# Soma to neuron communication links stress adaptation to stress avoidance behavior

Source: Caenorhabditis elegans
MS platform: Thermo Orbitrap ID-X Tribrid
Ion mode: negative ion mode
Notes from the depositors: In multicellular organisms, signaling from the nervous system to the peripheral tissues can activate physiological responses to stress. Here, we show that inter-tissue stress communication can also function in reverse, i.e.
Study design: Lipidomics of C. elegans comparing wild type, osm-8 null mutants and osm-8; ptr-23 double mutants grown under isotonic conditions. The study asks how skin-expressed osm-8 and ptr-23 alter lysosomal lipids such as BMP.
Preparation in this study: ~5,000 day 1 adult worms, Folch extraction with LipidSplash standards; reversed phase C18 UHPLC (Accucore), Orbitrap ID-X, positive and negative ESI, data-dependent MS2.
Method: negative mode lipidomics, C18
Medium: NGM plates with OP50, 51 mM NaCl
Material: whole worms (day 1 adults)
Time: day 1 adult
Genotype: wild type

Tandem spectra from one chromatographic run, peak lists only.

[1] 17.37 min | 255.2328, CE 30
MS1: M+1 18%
strong (>30%): 255.233
weak (<5%): 83.075

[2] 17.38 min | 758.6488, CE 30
strong (>30%): 281.248
medium (5-30%): 379.771 326.324 295.266 282.255 246.143

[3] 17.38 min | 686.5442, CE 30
strong (>30%): 626.590 625.593 275.312 177.198

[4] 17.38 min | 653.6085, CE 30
strong (>30%): 593.571 424.380 412.379 369.337 323.332
medium (5-30%): 636.591 426.396 383.354 368.354 365.360 364.360 270.244 253.217 241.218

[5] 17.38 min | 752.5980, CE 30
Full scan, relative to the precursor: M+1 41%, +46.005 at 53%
strong (>30%): 752.598
medium (5-30%): 100.934
weak (<5%): 369.655 367.860 158.975 123.916 112.871

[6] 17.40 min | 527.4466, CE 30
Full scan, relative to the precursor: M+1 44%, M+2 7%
strong (>30%): 527.448
weak (<5%): 309.665 147.046 99.046 82.070 72.948 61.989 59.014

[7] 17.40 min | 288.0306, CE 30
strong (>30%): 59.014
medium (5-30%): 227.973 203.973 185.962
weak (<5%): 228.981

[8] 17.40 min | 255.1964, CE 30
strong (>30%): 255.198
medium (5-30%): 70.946

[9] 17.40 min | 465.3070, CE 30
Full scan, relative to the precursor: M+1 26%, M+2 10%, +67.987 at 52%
strong (>30%): 405.286 59.014
medium (5-30%): 293.226 189.134

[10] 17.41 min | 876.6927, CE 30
strong (>30%): 816.663 802.651 168.043
medium (5-30%): 636.418 492.142 283.269 101.024

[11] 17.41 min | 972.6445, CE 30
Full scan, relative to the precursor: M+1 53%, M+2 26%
strong (>30%): 158.976 141.017
medium (5-30%): 816.666 815.661 168.043 159.976 159.067 159.031 142.022

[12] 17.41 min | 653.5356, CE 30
strong (>30%): 593.572
medium (5-30%): 594.579 593.690 592.566 563.560 561.544 412.382 369.337 365.363 364.359 321.317 235.207 210.196 209.191

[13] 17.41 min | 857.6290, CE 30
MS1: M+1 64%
strong (>30%): 737.610 723.578 705.598 580.161 452.922 244.909 213.868 125.061 122.983 102.955 101.024

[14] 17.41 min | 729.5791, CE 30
strong (>30%): 281.248
medium (5-30%): 650.933 466.327 304.736 297.950 283.262 282.253 281.285 269.250 267.235 258.873 121.030 97.036

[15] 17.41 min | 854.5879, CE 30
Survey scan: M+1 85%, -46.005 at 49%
strong (>30%): 325.312 267.233
medium (5-30%): 772.585 455.360 353.849 295.265 242.180 225.141 208.834 179.132

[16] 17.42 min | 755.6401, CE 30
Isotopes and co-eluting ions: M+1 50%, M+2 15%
strong (>30%): 619.777 426.466 295.265 289.221 80.098

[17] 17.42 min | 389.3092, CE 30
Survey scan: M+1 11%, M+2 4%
strong (>30%): 59.014

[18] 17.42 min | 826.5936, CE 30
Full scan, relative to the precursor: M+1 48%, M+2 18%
strong (>30%): 744.591 295.264 281.249
medium (5-30%): 745.593 480.345 296.269 282.253
weak (<5%): 466.330 462.335

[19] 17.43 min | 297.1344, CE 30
strong (>30%): 59.014

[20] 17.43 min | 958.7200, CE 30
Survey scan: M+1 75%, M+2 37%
strong (>30%): 145.051
medium (5-30%): 460.609 177.486 163.965

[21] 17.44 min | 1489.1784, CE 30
strong (>30%): 744.595 295.265 281.248
medium (5-30%): 745.580 296.268 282.253 212.232 201.071

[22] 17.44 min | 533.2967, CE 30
strong (>30%): 486.417 267.652 237.447 202.486 173.383 123.103 101.766 59.014 58.316

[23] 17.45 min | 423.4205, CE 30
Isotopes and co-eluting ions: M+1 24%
strong (>30%): 423.425
medium (5-30%): 158.053 71.066 59.052

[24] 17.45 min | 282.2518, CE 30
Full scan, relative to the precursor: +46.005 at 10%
strong (>30%): 282.252
medium (5-30%): 238.823 214.699 149.042 98.620

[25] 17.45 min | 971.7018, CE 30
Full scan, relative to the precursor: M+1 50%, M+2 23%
strong (>30%): 815.664 141.017
medium (5-30%): 816.669 168.043
weak (<5%): 965.655 194.104

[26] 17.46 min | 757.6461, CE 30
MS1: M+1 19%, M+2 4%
strong (>30%): 295.264 281.251 140.012 121.471
medium (5-30%): 286.495

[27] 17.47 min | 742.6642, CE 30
strong (>30%): 295.264
medium (5-30%): 464.315 296.267 281.249
weak (<5%): 446.304 267.234

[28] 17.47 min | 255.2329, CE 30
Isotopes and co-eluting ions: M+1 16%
strong (>30%): 255.233
weak (<5%): 87.009

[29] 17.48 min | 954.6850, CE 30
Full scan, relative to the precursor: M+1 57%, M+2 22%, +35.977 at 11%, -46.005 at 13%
strong (>30%): 834.643 812.659 141.017
medium (5-30%): 632.595 519.408 386.997 353.427 257.790 251.102 195.207

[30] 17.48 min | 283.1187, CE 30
strong (>30%): 283.264
weak (<5%): 283.197 283.157 282.252

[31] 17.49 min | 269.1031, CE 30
strong (>30%): 269.100 59.014

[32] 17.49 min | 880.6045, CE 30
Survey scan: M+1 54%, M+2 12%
strong (>30%): 279.233
medium (5-30%): 798.599 339.327
weak (<5%): 844.685 536.373 452.409 280.237 279.193

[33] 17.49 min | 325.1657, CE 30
strong (>30%): 325.170 263.292 155.997 148.831 59.014

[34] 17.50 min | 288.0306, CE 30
strong (>30%): 59.014
medium (5-30%): 227.973 203.973 185.963
weak (<5%): 228.980

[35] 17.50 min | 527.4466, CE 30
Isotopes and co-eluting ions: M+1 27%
strong (>30%): 527.448
medium (5-30%): 59.014
weak (<5%): 363.143 275.178 208.163 135.157 128.063 61.988

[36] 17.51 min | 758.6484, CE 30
strong (>30%): 295.265 140.012
medium (5-30%): 702.468 701.751 281.248 234.884 113.049

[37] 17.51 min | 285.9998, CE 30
strong (>30%): 59.014
medium (5-30%): 127.041

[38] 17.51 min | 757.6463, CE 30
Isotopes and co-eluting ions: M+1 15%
strong (>30%): 140.012
medium (5-30%): 637.100 594.350 296.269 295.263 281.250 229.115
weak (<5%): 407.168

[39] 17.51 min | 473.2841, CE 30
strong (>30%): 473.282 59.014
medium (5-30%): 260.269

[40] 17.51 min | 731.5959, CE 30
strong (>30%): 282.251 281.250 270.254 269.248
medium (5-30%): 479.338 467.339 443.716 216.171 167.155

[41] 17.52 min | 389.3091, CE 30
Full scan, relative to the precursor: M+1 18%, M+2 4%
strong (>30%): 59.014
weak (<5%): 369.285 87.009

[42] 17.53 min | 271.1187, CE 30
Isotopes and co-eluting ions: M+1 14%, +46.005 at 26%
strong (>30%): 271.117 87.009 59.014
medium (5-30%): 183.104 97.030

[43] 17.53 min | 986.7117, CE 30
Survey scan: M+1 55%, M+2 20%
strong (>30%): 866.671 845.713 844.693 452.412 141.017 119.035
medium (5-30%): 875.912 541.035 354.847 187.898 106.095

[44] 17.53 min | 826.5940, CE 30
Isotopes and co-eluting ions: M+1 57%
strong (>30%): 744.590 295.264 281.249
medium (5-30%): 745.599 466.334 462.332 296.267 100.934
weak (<5%): 136.008

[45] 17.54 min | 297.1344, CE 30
strong (>30%): 297.244
medium (5-30%): 297.281 297.203
weak (<5%): 297.175

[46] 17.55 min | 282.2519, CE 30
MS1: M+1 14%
strong (>30%): 282.252
medium (5-30%): 248.147 173.312 130.864

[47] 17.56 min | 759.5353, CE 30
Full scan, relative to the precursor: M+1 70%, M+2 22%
strong (>30%): 759.531 121.029
medium (5-30%): 702.462 637.596 636.589 295.263 269.250 241.218
weak (<5%): 703.463 339.329 311.295 296.265 140.011 139.133

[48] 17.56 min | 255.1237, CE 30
strong (>30%): 255.124 173.045

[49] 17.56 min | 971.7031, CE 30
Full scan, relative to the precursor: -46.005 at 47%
strong (>30%): 815.663 141.017
medium (5-30%): 333.548 324.127 220.719 165.501 105.456

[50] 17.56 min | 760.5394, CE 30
strong (>30%): 760.540 269.249 241.218
medium (5-30%): 703.472 638.604 339.328 311.295 140.012 121.030
weak (<5%): 755.110 715.999 255.802 245.798 109.092

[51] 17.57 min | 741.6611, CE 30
strong (>30%): 295.264 281.249 121.030
medium (5-30%): 303.235 287.915 152.997 131.156 128.094

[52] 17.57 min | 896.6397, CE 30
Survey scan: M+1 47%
strong (>30%): 836.625 778.616 259.121 233.106
medium (5-30%): 847.696 837.625 137.027

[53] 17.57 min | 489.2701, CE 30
strong (>30%): 489.277 376.145 255.050 145.067 87.009 59.014
medium (5-30%): 170.143 111.056

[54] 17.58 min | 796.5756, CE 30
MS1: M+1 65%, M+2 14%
strong (>30%): 158.975 100.934
medium (5-30%): 159.066 101.934
weak (<5%): 159.976 115.921 97.066

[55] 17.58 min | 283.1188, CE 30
strong (>30%): 239.202

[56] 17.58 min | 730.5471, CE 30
strong (>30%): 281.249 269.249
medium (5-30%): 478.332 460.321 270.254
weak (<5%): 466.330 282.253 267.232 255.234 140.013

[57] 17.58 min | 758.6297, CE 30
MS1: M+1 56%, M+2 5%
strong (>30%): 636.595 295.264 121.029
medium (5-30%): 702.452 637.601 618.582 588.574 140.013
weak (<5%): 394.370 289.163 159.073 142.880 109.035 94.087

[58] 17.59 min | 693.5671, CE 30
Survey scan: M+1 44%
strong (>30%): 113.936 111.609 103.350 92.305

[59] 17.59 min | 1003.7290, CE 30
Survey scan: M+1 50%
strong (>30%): 847.689 141.017
medium (5-30%): 798.595 168.044

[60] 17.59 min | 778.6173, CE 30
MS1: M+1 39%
strong (>30%): 141.017
medium (5-30%): 740.594 641.554 285.052 173.993 137.042 100.934
